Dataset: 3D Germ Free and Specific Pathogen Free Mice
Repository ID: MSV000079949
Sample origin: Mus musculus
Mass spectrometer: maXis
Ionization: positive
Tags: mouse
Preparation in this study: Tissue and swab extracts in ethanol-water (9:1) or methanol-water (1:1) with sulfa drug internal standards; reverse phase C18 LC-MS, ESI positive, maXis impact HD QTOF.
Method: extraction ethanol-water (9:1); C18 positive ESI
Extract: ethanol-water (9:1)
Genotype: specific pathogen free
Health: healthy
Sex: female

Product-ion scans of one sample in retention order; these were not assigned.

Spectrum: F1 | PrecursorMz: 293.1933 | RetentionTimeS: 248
M/Z | relative abundance
212.095 | 999
230.107 | 804
194.085 | 566
248.120 | 360
239.109 | 289
257.115 | 243
170.974 | 197
220.911 | 183
176.064 | 172
268.183 | 172
230.901 | 163
169.071 | 156
207.953 | 151
232.114 | 149
234.096 | 149
97.993 | 147
249.119 | 147
157.062 | 144
193.120 | 142
208.030 | 142
153.056 | 140
138.124 | 137
193.130 | 137
202.010 | 137
185.095 | 133
139.043 | 131
253.114 | 128
114.088 | 124

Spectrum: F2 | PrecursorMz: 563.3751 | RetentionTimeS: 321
M/Z | relative abundance
563.376 | 999
258.151 | 181
165.056 | 179
252.943 | 179
265.177 | 166
432.050 | 158
231.022 | 155
315.952 | 155
251.081 | 150
482.421 | 150
232.029 | 147
261.873 | 147
410.924 | 145
482.806 | 145
216.124 | 137
431.273 | 137
121.103 | 131
399.250 | 131
287.026 | 126
313.030 | 126
495.033 | 124
465.235 | 121
382.178 | 118
400.211 | 118
254.844 | 113
461.273 | 113
240.884 | 108
281.169 | 108

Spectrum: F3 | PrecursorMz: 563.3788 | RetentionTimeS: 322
M/Z | relative abundance
563.374 | 999
135.078 | 210
414.838 | 205
308.363 | 151
248.922 | 146
398.864 | 141
522.899 | 141
267.017 | 137
358.984 | 134
186.037 | 132
283.093 | 127
327.004 | 127
561.180 | 127
416.841 | 125
368.355 | 122
438.882 | 122
503.049 | 118
129.052 | 115
117.088 | 113
266.834 | 113
560.239 | 106
331.267 | 104
392.845 | 104
433.233 | 104
225.046 | 101
327.900 | 101
449.170 | 101
480.899 | 101

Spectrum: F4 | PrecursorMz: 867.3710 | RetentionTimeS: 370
M/Z | relative abundance
453.165 | 999
454.169 | 293
455.177 | 226
437.185 | 106
453.230 | 105
698.211 | 80
516.169 | 70
405.173 | 69
495.175 | 69
407.237 | 66
414.995 | 65
453.277 | 65
453.802 | 65
723.026 | 62
306.675 | 61
582.748 | 61
450.227 | 60
864.031 | 60
325.969 | 59
506.957 | 59
589.258 | 59
184.069 | 57
367.226 | 57
457.086 | 57
821.042 | 57
120.077 | 56
407.112 | 56
438.802 | 56

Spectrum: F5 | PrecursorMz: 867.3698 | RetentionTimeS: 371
M/Z | relative abundance
453.166 | 999
454.172 | 475
455.165 | 151
453.235 | 87
437.192 | 72
291.841 | 58
456.179 | 55
561.222 | 53
130.056 | 51
185.046 | 49
415.214 | 48
681.022 | 48
225.150 | 47
455.218 | 47
785.042 | 47
143.085 | 46
457.247 | 45
141.066 | 44
865.422 | 44
282.156 | 43
453.028 | 42
501.147 | 42
237.012 | 40
442.859 | 40
481.134 | 40
698.789 | 40
454.446 | 39
737.006 | 39

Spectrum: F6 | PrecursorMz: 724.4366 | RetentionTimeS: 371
M/Z | relative abundance
437.192 | 999
438.196 | 474
453.171 | 185
630.988 | 168
489.182 | 152
435.258 | 141
439.203 | 141
87.060 | 139
460.991 | 137
453.294 | 120
462.166 | 120
251.081 | 112
575.019 | 112
654.665 | 112
495.834 | 110
452.981 | 108
197.158 | 106
184.075 | 104
275.204 | 102
84.959 | 100
320.121 | 100
402.884 | 100
515.009 | 100
308.806 | 98
591.292 | 95
604.987 | 95
122.934 | 91
366.206 | 91

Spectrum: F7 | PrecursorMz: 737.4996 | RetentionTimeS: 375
M/Z | relative abundance
737.497 | 999
437.178 | 231
556.893 | 181
184.077 | 166
511.115 | 164
338.118 | 157
462.191 | 157
237.128 | 147
665.061 | 145
596.853 | 143
283.216 | 140
307.183 | 140
341.111 | 140
348.868 | 138
525.938 | 138
494.180 | 136
514.969 | 136
345.106 | 128
256.216 | 126
470.153 | 126
104.107 | 121
277.061 | 121
308.010 | 119
254.117 | 117
332.795 | 117
564.310 | 117
599.474 | 117
506.183 | 114

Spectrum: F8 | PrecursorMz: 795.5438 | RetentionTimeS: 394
M/Z | relative abundance
795.542 | 999
117.091 | 179
233.175 | 117
343.082 | 110
184.077 | 103
468.990 | 102
566.341 | 102
425.354 | 100
243.114 | 96
301.179 | 94
664.098 | 94
175.140 | 91
508.239 | 91
484.244 | 90
524.996 | 90
500.264 | 88
170.076 | 83
635.040 | 82
225.108 | 80
338.286 | 80
516.240 | 80
304.178 | 79
402.354 | 79
463.051 | 79
542.316 | 79
104.101 | 76
377.178 | 76
269.083 | 74

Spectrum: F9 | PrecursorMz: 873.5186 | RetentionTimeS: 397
M/Z | relative abundance
595.329 | 999
335.151 | 200
542.317 | 197
596.334 | 192
591.323 | 168
590.319 | 160
353.162 | 158
539.267 | 148
543.327 | 145
544.334 | 132
294.213 | 125
597.338 | 118
520.337 | 114
502.293 | 111
841.434 | 105
508.288 | 103
695.058 | 101
303.145 | 100
104.117 | 97
549.283 | 97
372.106 | 95
567.579 | 89
398.174 | 88
316.072 | 86
383.236 | 86
133.105 | 83
359.183 | 81
594.336 | 81

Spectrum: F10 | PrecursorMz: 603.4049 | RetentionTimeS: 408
M/Z | relative abundance
603.407 | 999
184.074 | 331
431.818 | 131
321.242 | 127
454.870 | 127
478.317 | 127
277.177 | 119
561.363 | 119
371.158 | 111
227.173 | 107
177.113 | 105
307.975 | 105
408.248 | 101
504.722 | 99
473.218 | 95
356.874 | 93
336.103 | 91
396.244 | 91
510.248 | 87
581.064 | 87
461.124 | 85
546.207 | 85
147.028 | 83
431.050 | 83
339.277 | 79
565.303 | 79
304.160 | 77
435.121 | 77

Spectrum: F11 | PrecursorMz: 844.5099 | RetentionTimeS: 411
M/Z | relative abundance
518.320 | 999
459.244 | 407
184.070 | 309
175.130 | 192
515.321 | 178
169.053 | 168
496.339 | 166
220.105 | 164
519.319 | 161
172.994 | 150
155.048 | 140
447.246 | 140
423.290 | 136
547.351 | 133
378.182 | 131
392.250 | 122
460.147 | 122
604.899 | 122
681.007 | 117
736.338 | 117
117.094 | 115
328.112 | 115
392.195 | 115
447.082 | 115
409.217 | 110
520.330 | 110
808.458 | 110
287.167 | 108

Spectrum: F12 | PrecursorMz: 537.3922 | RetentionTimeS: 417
M/Z | relative abundance
537.392 | 999
397.294 | 465
287.194 | 171
184.090 | 160
85.030 | 149
330.012 | 143
288.911 | 141
398.296 | 141
98.989 | 136
159.061 | 134
365.175 | 125
436.212 | 125
227.200 | 121
136.070 | 119
435.295 | 117
110.105 | 115
329.976 | 115
371.167 | 112
419.179 | 112
184.067 | 110
279.159 | 110
437.188 | 110
279.186 | 108
197.012 | 106
479.326 | 106
534.374 | 106
239.245 | 104
522.461 | 102

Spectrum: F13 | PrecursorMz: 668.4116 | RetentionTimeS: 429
M/Z | relative abundance
184.073 | 999
371.150 | 248
618.380 | 216
527.306 | 210
356.873 | 165
104.105 | 162
185.077 | 156
224.131 | 149
311.154 | 149
236.101 | 142
367.168 | 142
427.315 | 142
627.263 | 142
532.331 | 140
527.331 | 138
290.739 | 133
140.065 | 129
196.065 | 126
363.104 | 126
366.224 | 126
399.217 | 126
434.333 | 126
408.156 | 124
602.344 | 124
339.281 | 122
541.141 | 120
625.935 | 117
372.160 | 115

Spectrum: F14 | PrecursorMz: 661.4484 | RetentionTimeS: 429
M/Z | relative abundance
661.451 | 999
184.072 | 617
104.108 | 216
242.283 | 208
321.249 | 145
527.284 | 132
381.028 | 124
476.297 | 117
393.254 | 115
146.987 | 113
422.966 | 111
449.316 | 111
459.119 | 111
504.329 | 111
457.111 | 103
331.216 | 101
394.106 | 101
596.878 | 101
185.081 | 97
219.171 | 95
520.029 | 95
343.151 | 94
441.204 | 94
482.107 | 94
136.066 | 92
138.049 | 92
441.235 | 92
529.336 | 92

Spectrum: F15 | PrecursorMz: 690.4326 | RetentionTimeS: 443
M/Z | relative abundance
184.074 | 999
185.082 | 189
674.451 | 148
672.431 | 142
124.999 | 122
573.300 | 119
280.054 | 116
186.085 | 111
446.255 | 111
62.984 | 110
109.104 | 110
100.987 | 106
341.307 | 102
646.407 | 98
194.114 | 97
394.297 | 97
104.111 | 95
129.948 | 92
688.472 | 92
512.172 | 90
492.199 | 89
184.960 | 87
673.446 | 87
690.440 | 87
308.887 | 84
443.249 | 84
98.987 | 82
158.082 | 82

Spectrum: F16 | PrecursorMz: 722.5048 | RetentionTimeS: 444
M/Z | relative abundance
184.076 | 999
719.496 | 721
720.507 | 490
133.083 | 264
123.093 | 226
463.339 | 226
527.295 | 222
339.282 | 184
89.028 | 175
292.240 | 168
700.153 | 157
461.086 | 150
147.079 | 146
324.225 | 146
197.083 | 141
505.237 | 141
147.103 | 139
341.115 | 139
371.167 | 139
467.056 | 139
282.140 | 137
341.307 | 137
278.881 | 134
413.263 | 134
342.315 | 132
89.059 | 130
184.105 | 130
223.103 | 128

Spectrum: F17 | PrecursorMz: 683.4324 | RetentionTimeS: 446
M/Z | relative abundance
184.074 | 999
683.432 | 541
374.168 | 88
506.371 | 78
478.304 | 77
185.079 | 75
186.075 | 75
385.239 | 75
420.183 | 75
598.185 | 75
680.322 | 75
329.150 | 74
136.087 | 73
151.074 | 73
189.007 | 73
525.365 | 73
576.841 | 73
133.084 | 71
279.226 | 71
369.228 | 71
479.231 | 71
504.124 | 71
520.292 | 69
233.102 | 66
269.066 | 66
247.206 | 65
291.234 | 65
342.265 | 65

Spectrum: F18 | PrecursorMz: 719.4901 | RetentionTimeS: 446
M/Z | relative abundance
719.490 | 999
184.075 | 898
463.068 | 183
477.948 | 150
237.064 | 142
104.107 | 140
144.062 | 140
292.147 | 138
141.165 | 133
576.856 | 133
349.236 | 129
538.395 | 129
659.363 | 129
135.080 | 127
137.065 | 125
239.089 | 122
283.280 | 122
302.142 | 122
253.076 | 120
282.284 | 120
361.270 | 120
466.273 | 120
621.031 | 120
716.437 | 120
395.833 | 118
186.075 | 116
546.379 | 116
665.102 | 116

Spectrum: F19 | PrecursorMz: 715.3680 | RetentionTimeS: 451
M/Z | relative abundance
184.073 | 999
455.334 | 791
456.338 | 580
341.306 | 244
95.087 | 169
171.070 | 157
267.264 | 144
135.034 | 128
356.172 | 125
530.343 | 125
109.100 | 119
189.074 | 119
252.952 | 118
533.286 | 118
204.158 | 116
115.042 | 114
545.803 | 114
240.819 | 110
413.256 | 109
457.342 | 109
268.272 | 107
185.070 | 105
61.007 | 103
243.028 | 103
124.999 | 102
532.368 | 102
623.408 | 102
654.334 | 102

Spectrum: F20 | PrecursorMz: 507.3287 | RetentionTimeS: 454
M/Z | relative abundance
507.327 | 999
367.315 | 198
459.158 | 170
393.188 | 163
318.969 | 158
159.126 | 154
429.323 | 144
113.083 | 137
87.075 | 135
273.049 | 133
326.257 | 133
368.335 | 133
184.077 | 130
284.978 | 126
417.011 | 126
406.451 | 123
419.189 | 121
468.310 | 121
89.064 | 119
246.991 | 119
259.120 | 119
293.086 | 112
325.273 | 109
462.281 | 109
479.261 | 109
505.303 | 109
296.074 | 107
193.120 | 102

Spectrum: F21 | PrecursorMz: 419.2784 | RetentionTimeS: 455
M/Z | relative abundance
419.275 | 999
315.197 | 226
261.127 | 158
87.099 | 154
105.069 | 149
332.894 | 144
245.223 | 142
112.052 | 137
142.067 | 137
112.066 | 130
184.069 | 130
337.198 | 130
319.041 | 128
125.028 | 123
288.341 | 121
174.105 | 114
333.169 | 114
136.928 | 109
417.381 | 105
319.190 | 102
416.910 | 102
297.256 | 100
376.183 | 100
190.961 | 93
316.996 | 93
341.313 | 93
177.166 | 88
371.241 | 88

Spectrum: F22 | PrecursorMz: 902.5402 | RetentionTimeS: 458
M/Z | relative abundance
184.074 | 999
902.527 | 336
900.519 | 147
184.115 | 139
251.182 | 132
80.917 | 128
497.367 | 125
116.113 | 118
630.375 | 118
886.515 | 114
841.608 | 113
597.403 | 109
297.129 | 107
692.467 | 107
480.307 | 106
632.383 | 106
411.319 | 102
720.442 | 102
261.082 | 99
388.260 | 97
551.760 | 97
253.111 | 95
635.396 | 95
389.166 | 92
738.141 | 92
222.892 | 90
660.318 | 90
842.473 | 90

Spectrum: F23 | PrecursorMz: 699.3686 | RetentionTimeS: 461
M/Z | relative abundance
439.341 | 999
440.347 | 395
184.073 | 376
267.269 | 241
99.044 | 230
441.350 | 210
464.354 | 193
345.233 | 187
395.305 | 187
463.345 | 183
342.310 | 173
225.138 | 154
158.095 | 142
332.237 | 142
301.179 | 140
401.152 | 140
89.056 | 138
439.265 | 138
137.131 | 136
646.380 | 136
407.128 | 134
465.256 | 132
222.088 | 127
644.320 | 127
96.088 | 123
146.975 | 123
249.258 | 123
421.296 | 123

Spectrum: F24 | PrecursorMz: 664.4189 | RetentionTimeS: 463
M/Z | relative abundance
184.073 | 999
185.076 | 147
477.360 | 90
662.427 | 86
398.150 | 83
537.407 | 69
664.411 | 63
524.384 | 61
86.095 | 50
181.079 | 44
549.577 | 44
186.081 | 42
381.142 | 42
463.338 | 42
185.006 | 41
124.087 | 41
449.233 | 40
176.133 | 39
512.730 | 39
345.258 | 37
487.022 | 36
602.322 | 36
125.004 | 35
370.215 | 35
159.084 | 35
130.088 | 34
523.422 | 34
185.100 | 32

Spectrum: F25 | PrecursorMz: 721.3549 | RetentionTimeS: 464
M/Z | relative abundance
283.019 | 999
184.071 | 604
721.348 | 480
439.347 | 283
462.343 | 261
347.229 | 219
265.012 | 203
443.256 | 182
330.667 | 174
461.323 | 174
185.084 | 165
191.150 | 165
203.061 | 159
281.690 | 139
59.953 | 136
340.326 | 136
660.339 | 134
484.104 | 132
184.100 | 130
419.316 | 130
571.308 | 130
282.839 | 128
186.079 | 126
273.046 | 126
384.182 | 126
502.367 | 124
358.660 | 120
547.361 | 118

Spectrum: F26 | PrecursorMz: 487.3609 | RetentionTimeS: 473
M/Z | relative abundance
487.360 | 999
116.070 | 104
254.178 | 97
248.179 | 92
135.112 | 91
318.164 | 91
167.038 | 90
145.097 | 88
385.157 | 87
477.240 | 85
210.123 | 84
228.130 | 81
185.100 | 79
287.926 | 78
164.933 | 71
355.216 | 66
233.108 | 65
218.183 | 64
470.959 | 64
174.866 | 59
210.924 | 59
271.111 | 58
352.785 | 55
139.111 | 53
149.060 | 53
295.121 | 53
324.145 | 52
259.210 | 51

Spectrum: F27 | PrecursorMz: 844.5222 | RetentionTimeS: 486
M/Z | relative abundance
184.074 | 999
185.075 | 304
844.527 | 300
313.282 | 212
537.397 | 205
829.547 | 197
341.313 | 192
86.100 | 188
842.514 | 184
145.066 | 179
225.150 | 166
331.263 | 166
538.395 | 164
706.473 | 162
304.101 | 157
493.902 | 157
827.525 | 155
312.098 | 149
87.044 | 146
432.964 | 142
606.054 | 140
828.545 | 140
701.436 | 138
842.495 | 138
333.252 | 135
659.261 | 135
334.208 | 133
352.188 | 133

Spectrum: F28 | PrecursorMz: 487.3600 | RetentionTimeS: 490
M/Z | relative abundance
487.361 | 999
172.994 | 155
88.041 | 153
469.852 | 149
434.690 | 144
441.981 | 142
329.193 | 140
142.954 | 133
261.066 | 127
175.192 | 124
234.111 | 122
336.293 | 122
417.246 | 118
279.150 | 115
485.351 | 115
165.984 | 111
457.439 | 111
231.149 | 109
297.009 | 109
149.057 | 107
349.210 | 107
121.101 | 104
350.173 | 104
433.154 | 104
192.138 | 102
253.139 | 102
281.013 | 100
427.291 | 100

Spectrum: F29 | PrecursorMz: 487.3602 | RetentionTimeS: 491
M/Z | relative abundance
487.359 | 999
221.088 | 121
246.132 | 119
147.120 | 102
423.244 | 97
337.069 | 94
407.834 | 90
109.104 | 87
165.089 | 85
198.998 | 84
240.094 | 84
134.960 | 82
268.056 | 74
242.005 | 73
474.369 | 73
123.035 | 70
355.159 | 68
203.181 | 67
316.991 | 63
154.049 | 62
306.859 | 62
431.347 | 62
239.091 | 60
295.148 | 60
264.132 | 57
485.302 | 57
479.744 | 56
298.185 | 48

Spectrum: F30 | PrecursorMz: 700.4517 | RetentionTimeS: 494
M/Z | relative abundance
184.073 | 999
185.075 | 148
515.365 | 142
561.697 | 96
74.013 | 81
421.247 | 79
177.115 | 78
341.305 | 78
410.170 | 78
393.325 | 77
277.137 | 75
289.097 | 75
356.040 | 74
374.306 | 74
429.252 | 74
549.002 | 74
419.303 | 71
183.909 | 70
211.147 | 70
356.078 | 70
398.229 | 70
331.226 | 68
623.966 | 68
640.359 | 68
124.997 | 67
514.333 | 67
516.381 | 67
403.231 | 64

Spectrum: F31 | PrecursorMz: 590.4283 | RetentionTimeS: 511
M/Z | relative abundance
590.427 | 999
117.091 | 496
534.328 | 472
157.121 | 426
137.107 | 410
175.131 | 367
335.215 | 316
505.267 | 305
334.216 | 301
112.007 | 293
570.224 | 273
233.181 | 269
316.192 | 269
108.085 | 262
367.260 | 258
164.033 | 254
242.104 | 254
291.234 | 250
133.087 | 246
173.120 | 238
215.162 | 234
214.106 | 230
218.116 | 230
512.344 | 230
537.384 | 230
478.345 | 226
479.335 | 226
506.376 | 226

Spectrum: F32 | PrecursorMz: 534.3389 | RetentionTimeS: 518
M/Z | relative abundance
534.340 | 999
422.213 | 318
143.016 | 211
478.280 | 202
222.109 | 100
107.089 | 87
144.018 | 67
89.005 | 66
256.267 | 64
176.996 | 62
329.224 | 62
437.047 | 60
532.391 | 60
348.144 | 59
422.277 | 58
390.905 | 57
532.334 | 57
423.199 | 54
527.590 | 54
253.139 | 53
242.157 | 52
276.254 | 52
453.434 | 52
133.029 | 51
242.061 | 49
422.088 | 49
529.183 | 49
338.414 | 48

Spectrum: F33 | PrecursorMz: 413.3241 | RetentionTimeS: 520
M/Z | relative abundance
413.323 | 999
153.054 | 85
121.068 | 48
385.341 | 32
195.067 | 31
296.171 | 30
319.211 | 30
159.079 | 28
291.299 | 28
276.099 | 26
199.035 | 25
137.065 | 25
380.226 | 25
338.140 | 24
394.743 | 24
374.446 | 24
105.069 | 23
284.271 | 23
115.055 | 22
109.100 | 21
373.208 | 21
142.164 | 20
291.261 | 20
369.114 | 19
173.136 | 19
327.076 | 19
97.064 | 19
123.078 | 19

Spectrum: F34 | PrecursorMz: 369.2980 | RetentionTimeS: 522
M/Z | relative abundance
369.296 | 999
324.323 | 331
325.333 | 167
230.943 | 88
326.331 | 72
109.103 | 71
123.115 | 71
203.936 | 65
123.077 | 64
181.995 | 64
258.286 | 64
367.101 | 63
315.178 | 62
367.325 | 59
79.057 | 58
216.130 | 57
347.140 | 53
335.280 | 52
215.126 | 51
232.099 | 51
175.142 | 49
142.107 | 48
191.104 | 48
221.188 | 46
121.103 | 44
280.300 | 43
187.896 | 42
210.036 | 42

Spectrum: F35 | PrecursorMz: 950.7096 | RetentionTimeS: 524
M/Z | relative abundance
436.302 | 999
537.394 | 798
538.395 | 472
437.307 | 415
184.072 | 245
539.390 | 149
475.291 | 139
403.132 | 129
601.409 | 117
341.331 | 113
354.142 | 113
435.212 | 113
520.869 | 113
538.574 | 112
517.401 | 110
537.504 | 110
437.183 | 107
186.159 | 105
224.021 | 100
313.181 | 100
438.299 | 97
502.309 | 97
435.220 | 95
601.458 | 95
107.087 | 93
772.485 | 91
437.359 | 90
341.301 | 88

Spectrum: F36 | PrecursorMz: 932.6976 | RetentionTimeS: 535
M/Z | relative abundance
537.393 | 999
418.292 | 894
538.393 | 446
419.300 | 306
675.509 | 238
539.395 | 172
421.241 | 162
416.278 | 129
341.302 | 123
184.076 | 118
580.361 | 118
538.482 | 104
671.476 | 95
367.802 | 94
504.331 | 94
540.396 | 94
415.211 | 88
421.284 | 88
738.432 | 87
296.170 | 85
454.061 | 85
185.079 | 84
230.150 | 84
83.057 | 82
420.306 | 82
712.429 | 82
653.461 | 81
669.493 | 81

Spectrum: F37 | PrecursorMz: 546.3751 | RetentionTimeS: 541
M/Z | relative abundance
546.377 | 999
434.248 | 600
435.248 | 269
377.197 | 240
544.380 | 228
225.076 | 223
276.159 | 215
378.222 | 215
207.068 | 204
438.244 | 186
179.070 | 182
258.148 | 182
437.208 | 171
229.089 | 150
497.012 | 143
171.114 | 141
265.064 | 139
489.159 | 139
263.122 | 137
294.169 | 137
261.024 | 134
336.187 | 134
161.060 | 132
277.031 | 132
352.146 | 132
161.131 | 130
392.236 | 130
74.021 | 128

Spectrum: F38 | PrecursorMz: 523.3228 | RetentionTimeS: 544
M/Z | relative abundance
523.325 | 999
521.305 | 162
264.120 | 118
190.127 | 97
251.138 | 87
292.191 | 87
154.094 | 82
262.104 | 79
478.273 | 79
428.355 | 77
203.072 | 75
521.364 | 75
261.107 | 74
347.143 | 74
189.083 | 71
225.075 | 71
255.221 | 71
351.248 | 71
140.069 | 70
221.111 | 69
223.123 | 69
283.276 | 69
206.145 | 68
271.314 | 68
467.275 | 68
472.405 | 68
480.258 | 68
150.128 | 66

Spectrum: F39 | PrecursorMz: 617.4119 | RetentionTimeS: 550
M/Z | relative abundance
617.414 | 999
505.286 | 224
558.404 | 180
445.267 | 173
615.441 | 169
417.272 | 157
109.104 | 135
287.140 | 133
557.395 | 129
375.158 | 120
379.211 | 115
213.116 | 114
181.832 | 112
251.141 | 112
190.127 | 110
334.153 | 110
340.208 | 110
404.950 | 110
249.124 | 108
267.130 | 108
231.070 | 105
277.048 | 105
293.174 | 103
442.278 | 101
443.374 | 101
209.098 | 100
282.147 | 100
97.106 | 98

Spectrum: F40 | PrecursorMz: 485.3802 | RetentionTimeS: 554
M/Z | relative abundance
485.381 | 999
470.304 | 100
476.263 | 100
198.116 | 94
178.096 | 88
228.939 | 84
267.272 | 82
349.228 | 81
213.226 | 79
80.949 | 78
268.264 | 77
346.011 | 72
445.339 | 72
395.473 | 68
425.361 | 64
155.018 | 61
238.938 | 61
256.165 | 61
163.151 | 59
221.159 | 58
280.053 | 58
483.330 | 58
439.327 | 55
372.156 | 53
281.172 | 52
430.939 | 51
439.285 | 49
227.125 | 46

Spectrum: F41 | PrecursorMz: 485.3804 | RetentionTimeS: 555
M/Z | relative abundance
485.381 | 999
296.170 | 131
285.237 | 125
441.225 | 125
155.070 | 121
123.016 | 120
235.177 | 112
270.205 | 112
195.092 | 108
210.939 | 108
163.151 | 106
242.163 | 104
283.066 | 94
483.347 | 94
345.234 | 92
390.147 | 92
200.859 | 90
169.136 | 88
184.066 | 88
162.066 | 86
343.789 | 86
483.422 | 86
193.195 | 84
228.235 | 84
177.160 | 80
355.137 | 78
245.120 | 76
207.838 | 74

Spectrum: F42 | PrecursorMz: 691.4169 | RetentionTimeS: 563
M/Z | relative abundance
691.414 | 999
280.121 | 108
633.384 | 106
184.071 | 104
634.398 | 103
583.790 | 90
504.347 | 88
186.124 | 83
447.191 | 82
315.217 | 76
431.290 | 73
448.198 | 72
359.210 | 70
339.182 | 66
445.264 | 66
268.134 | 65
363.309 | 65
249.123 | 63
331.210 | 63
387.219 | 63
166.117 | 62
176.133 | 62
416.175 | 62
651.252 | 62
107.056 | 61
219.168 | 61
265.109 | 61
313.015 | 61

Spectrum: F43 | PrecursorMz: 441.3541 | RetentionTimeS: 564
M/Z | relative abundance
441.354 | 999
285.217 | 101
191.102 | 97
91.053 | 84
285.187 | 84
305.934 | 83
328.188 | 81
125.037 | 80
151.114 | 79
121.096 | 77
123.042 | 76
123.082 | 76
140.072 | 76
155.001 | 73
252.062 | 68
439.357 | 67
285.140 | 65
107.085 | 64
383.135 | 59
185.081 | 57
143.087 | 55
167.035 | 55
211.144 | 55
267.207 | 55
361.202 | 52
439.290 | 43
426.379 | 37
169.061 | 36

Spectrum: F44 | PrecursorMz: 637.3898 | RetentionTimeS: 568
M/Z | relative abundance
635.377 | 999
637.386 | 810
211.097 | 621
251.090 | 477
577.376 | 241
325.162 | 210
193.088 | 208
177.092 | 203
115.966 | 201
209.081 | 182
575.357 | 172
223.108 | 170
253.112 | 170
297.146 | 170
361.198 | 163
182.118 | 161
522.384 | 161
523.251 | 161
251.189 | 158
151.147 | 156
270.103 | 156
288.160 | 156
283.313 | 154
495.355 | 154
518.489 | 154
216.179 | 149
415.097 | 146
65.990 | 144

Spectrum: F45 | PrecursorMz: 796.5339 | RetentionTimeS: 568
M/Z | relative abundance
184.073 | 999
637.471 | 188
778.539 | 115
313.272 | 105
793.497 | 104
652.561 | 98
91.054 | 95
477.346 | 89
581.342 | 87
730.980 | 87
302.253 | 86
432.198 | 84
243.743 | 83
131.865 | 82
255.209 | 82
652.523 | 82
794.473 | 82
144.083 | 80
195.103 | 80
86.093 | 78
132.988 | 73
281.222 | 73
311.312 | 73
422.337 | 73
734.456 | 72
143.083 | 70
185.133 | 70
301.137 | 70

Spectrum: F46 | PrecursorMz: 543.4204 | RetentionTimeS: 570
M/Z | relative abundance
543.423 | 999
258.129 | 221
240.119 | 219
183.068 | 201
156.072 | 195
483.378 | 154
370.257 | 150
121.103 | 148
199.097 | 148
477.357 | 144
184.055 | 140
432.240 | 140
427.341 | 138
430.918 | 138
263.138 | 136
299.147 | 136
382.197 | 136
482.380 | 136
532.363 | 130
167.138 | 120
397.250 | 120
184.889 | 118
267.113 | 118
330.316 | 118
257.098 | 116
207.061 | 114
214.129 | 114
256.267 | 114

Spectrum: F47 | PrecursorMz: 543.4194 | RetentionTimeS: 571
M/Z | relative abundance
543.419 | 999
183.062 | 618
370.260 | 371
482.385 | 264
258.134 | 254
156.060 | 213
201.071 | 148
302.173 | 135
346.969 | 135
151.037 | 126
145.869 | 124
82.065 | 116
503.169 | 116
114.978 | 114
127.034 | 111
222.118 | 109
352.255 | 107
104.044 | 106
431.389 | 106
161.058 | 104
273.187 | 104
197.080 | 102
523.330 | 100
212.130 | 99
240.196 | 97
401.437 | 97
443.776 | 97
483.378 | 97

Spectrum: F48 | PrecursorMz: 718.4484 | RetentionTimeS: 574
M/Z | relative abundance
718.449 | 999
658.426 | 273
716.436 | 195
680.466 | 176
233.176 | 166
288.164 | 142
316.153 | 141
99.076 | 138
184.072 | 138
108.085 | 130
389.253 | 126
447.290 | 120
543.326 | 112
575.502 | 112
551.357 | 104
657.411 | 102
260.164 | 101
659.427 | 100
339.314 | 98
293.140 | 97
332.152 | 97
379.354 | 96
505.334 | 94
97.103 | 93
640.908 | 93
157.101 | 89
358.769 | 89
388.127 | 89

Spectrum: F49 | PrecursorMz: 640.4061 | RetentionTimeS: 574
M/Z | relative abundance
640.408 | 999
638.400 | 948
637.394 | 825
229.142 | 498
133.086 | 423
203.123 | 382
262.124 | 310
196.096 | 286
292.160 | 269
577.364 | 259
157.104 | 242
291.213 | 232
538.361 | 232
87.045 | 228
200.116 | 222
555.413 | 222
181.098 | 218
345.109 | 218
227.116 | 215
233.157 | 211
271.140 | 211
285.129 | 211
212.101 | 208
582.435 | 208
111.121 | 201
140.908 | 201
299.226 | 201
419.226 | 201

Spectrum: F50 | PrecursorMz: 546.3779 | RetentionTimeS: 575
M/Z | relative abundance
546.375 | 999
544.362 | 122
165.057 | 117
432.234 | 104
185.082 | 102
437.222 | 94
489.321 | 82
183.068 | 81
137.060 | 79
377.202 | 72
434.247 | 68
438.336 | 63
207.064 | 61
255.084 | 59
186.081 | 58
265.143 | 58
385.180 | 55
543.423 | 54
544.445 | 51
85.030 | 50
201.071 | 46
205.045 | 46
223.090 | 45
179.073 | 45
407.277 | 42
209.086 | 41
193.082 | 40
233.069 | 40

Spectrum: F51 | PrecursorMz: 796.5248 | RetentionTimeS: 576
M/Z | relative abundance
184.073 | 999
621.489 | 289
313.273 | 151
794.526 | 142
395.313 | 137
466.226 | 128
651.537 | 122
720.449 | 120
308.289 | 118
622.486 | 118
652.537 | 117
793.484 | 115
133.112 | 112
415.230 | 112
638.489 | 109
105.056 | 107
274.816 | 107
187.142 | 106
378.186 | 106
133.043 | 104
339.290 | 104
383.263 | 103
367.291 | 101
379.192 | 101
657.499 | 101
177.110 | 99
340.157 | 99
395.758 | 99
